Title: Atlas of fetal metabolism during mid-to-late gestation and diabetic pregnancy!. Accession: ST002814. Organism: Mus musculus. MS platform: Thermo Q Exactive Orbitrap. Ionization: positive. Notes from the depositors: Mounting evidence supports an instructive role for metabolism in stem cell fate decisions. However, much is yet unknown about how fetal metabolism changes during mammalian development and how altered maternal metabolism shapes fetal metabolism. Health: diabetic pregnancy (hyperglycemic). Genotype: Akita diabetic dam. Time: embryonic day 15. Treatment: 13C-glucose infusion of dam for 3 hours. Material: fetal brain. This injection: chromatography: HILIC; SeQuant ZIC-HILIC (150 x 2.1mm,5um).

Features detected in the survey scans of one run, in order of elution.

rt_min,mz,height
3.34,223.0955,1.8e4
3.34,175.1073,1.8e4
3.34,316.1491,1.5e4
3.34,151.0861,1.4e4
3.34,191.1020,1.3e4
3.34,256.1170,1.2e4
3.34,166.0494,1.1e4
3.34,277.0939,9.9e3
3.34,330.2010,9.7e3
3.39,461.2087,1.4e5
3.39,220.2045,1.4e5
3.39,246.1134,1.2e5
3.39,220.1261,8.0e4
3.39,221.1146,6.9e4
3.39,383.2160,5.2e4
3.39,479.1903,4.2e4
3.39,98.0232,3.1e4
3.39,245.1173,3.1e4
3.39,220.1347,3.0e4
3.39,74.0605,2.4e4
3.39,232.2484,2.4e4
3.39,274.1639,1.8e4
3.39,218.0844,1.2e4
3.39,239.0632,1.2e4
3.39,195.0645,1.1e4
3.39,104.0991,9.7e3
3.39,226.1794,9.2e3
3.44,184.0962,1.2e5
3.44,220.0731,3.8e4
3.44,427.1531,2.0e4
3.44,391.9590,1.6e4
3.44,269.0998,1.5e4
3.44,274.2729,1.2e4
3.44,251.0767,1.2e4
3.50,220.1060,1.4e5
3.50,220.1544,1.3e5
3.50,220.0833,1.2e5
3.50,90.0552,9.5e4
3.50,324.0902,9.1e4
3.50,220.0272,7.3e4
3.50,182.0555,6.8e4
3.50,220.1027,5.0e4
3.50,212.0099,4.6e4
3.50,220.0982,3.1e4
3.50,220.0996,2.7e4
3.50,134.0715,2.3e4
3.50,220.0700,2.2e4
3.50,265.1747,1.7e4
3.50,305.1230,1.5e4
3.50,240.0835,1.1e4
3.50,211.1434,1.0e4
3.55,217.0815,6.5e4
3.55,220.1624,3.2e4
3.55,323.0941,2.2e4
3.55,223.1245,2.0e4
3.55,173.0916,1.9e4
3.55,314.0904,1.3e4
3.55,469.1942,1.2e4
3.55,256.1749,9.7e3
3.60,114.0549,2.2e5
3.60,220.1501,1.0e5
3.60,182.0476,4.6e4
3.60,406.2205,9.5e3
3.66,245.1486,1.8e5
3.66,220.0800,1.2e5
3.66,242.1120,1.0e5
3.66,139.0498,6.6e4
3.66,342.2008,4.0e4
3.66,214.0681,3.4e4
3.66,235.1168,2.8e4
3.66,234.9814,2.5e4
3.66,135.0752,2.3e4
3.66,311.1257,2.1e4
3.66,270.1086,2.0e4
3.66,213.0515,1.8e4
3.66,176.0700,1.5e4
3.66,262.1427,1.3e4
3.66,431.1051,1.1e4
3.71,192.0860,2.3e5
3.71,146.0807,2.1e5
3.71,276.1795,1.5e5
3.71,171.0759,1.1e5
3.71,328.1377,9.4e4
3.71,90.0553,9.1e4
3.71,190.0139,8.1e4
3.71,185.0587,5.3e4
3.71,211.9957,5.0e4
3.71,174.0754,4.7e4
3.71,186.0754,4.4e4
3.71,401.1007,4.4e4
3.71,126.0660,4.3e4
3.71,126.0217,3.9e4
3.71,195.0960,3.6e4
3.71,334.1577,3.0e4
3.71,271.0913,3.0e4
3.71,189.1129,2.7e4
3.71,423.0824,2.7e4
3.71,253.0923,2.4e4
3.71,139.0419,2.1e4
3.71,355.1709,2.0e4
